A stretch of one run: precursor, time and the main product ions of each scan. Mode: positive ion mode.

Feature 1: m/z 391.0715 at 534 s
121.0646 100
134.0725 64
149.0233 43
152.9872 8
168.9824 8
169.9902 7
170.9979 43
195.9693 14
214.9882 22
257.0503 21
272.0378 11
285.0460 22
287.0617 7
290.0485 9

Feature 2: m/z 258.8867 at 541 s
70.0717 6
98.0596 8
117.9575 7
133.0650 16
134.0683 22
161.0597 57
162.0630 100
207.8755 34
225.8858 15

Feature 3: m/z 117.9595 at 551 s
58.0649 100
59.0727 64
76.9328 2
95.0488 2

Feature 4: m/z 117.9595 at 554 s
58.0649 100
59.0727 64
59.9299 1
76.9326 3
89.0382 2
90.0460 1
95.0488 3

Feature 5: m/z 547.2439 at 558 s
131.0489 6
133.0646 6
150.0548 11
161.0596 100
164.0701 2
191.0701 6
221.0810 23
228.1027 5
230.1178 11
290.1399 5
308.9011 2
353.1388 2
387.1924 2
454.4512 2

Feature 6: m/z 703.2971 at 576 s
445.1967 18
495.1751 12
497.1901 14
555.1963 58
556.2007 8
557.2141 7
573.2075 15
629.2292 9
631.2503 49
657.2652 28
658.2744 26
659.2667 15
674.2690 100
685.2952 13

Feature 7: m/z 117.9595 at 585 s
58.0650 100
59.0728 64
59.9302 1
76.9329 2
95.0489 1

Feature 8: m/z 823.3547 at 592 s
251.9146 10
627.2491 33
641.2645 37
655.2780 69
735.3033 16
749.3196 73
763.3222 13
779.2960 20
791.3355 13
793.3007 17
794.3156 31
795.3496 18
808.3311 36
823.3547 100

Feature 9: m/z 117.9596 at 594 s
58.0649 100
59.0728 64
59.9301 1
70.0648 1
76.9327 3
94.9432 1
95.0489 1

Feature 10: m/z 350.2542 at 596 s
87.0622 25
91.0208 17
105.0727 40
107.0515 7
109.0313 18
114.9047 6
115.0937 93
117.0729 12
133.1042 100
135.0832 16
143.0888 54
156.1203 9
171.1202 38
221.0826 11

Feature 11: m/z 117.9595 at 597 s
58.0649 100
59.0727 64
59.9301 1
76.9327 3
94.9433 1
95.0489 1

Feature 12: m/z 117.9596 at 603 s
58.0649 100
59.0727 64
76.9328 2
95.0489 2

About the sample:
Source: Piper
Instrument: Orbitrap ID-X
Preparation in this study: Leaf tissue extracted with ethanol/water (75:25); LC-HRMS on Orbitrap ID-X, dd-MS2 acquisition, 1 uL injection.
Extract: ethanol/water 75:25
Material: leaf
Method: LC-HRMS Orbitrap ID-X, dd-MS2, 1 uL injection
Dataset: Piper Plants LC-HRMS Screening
Tags: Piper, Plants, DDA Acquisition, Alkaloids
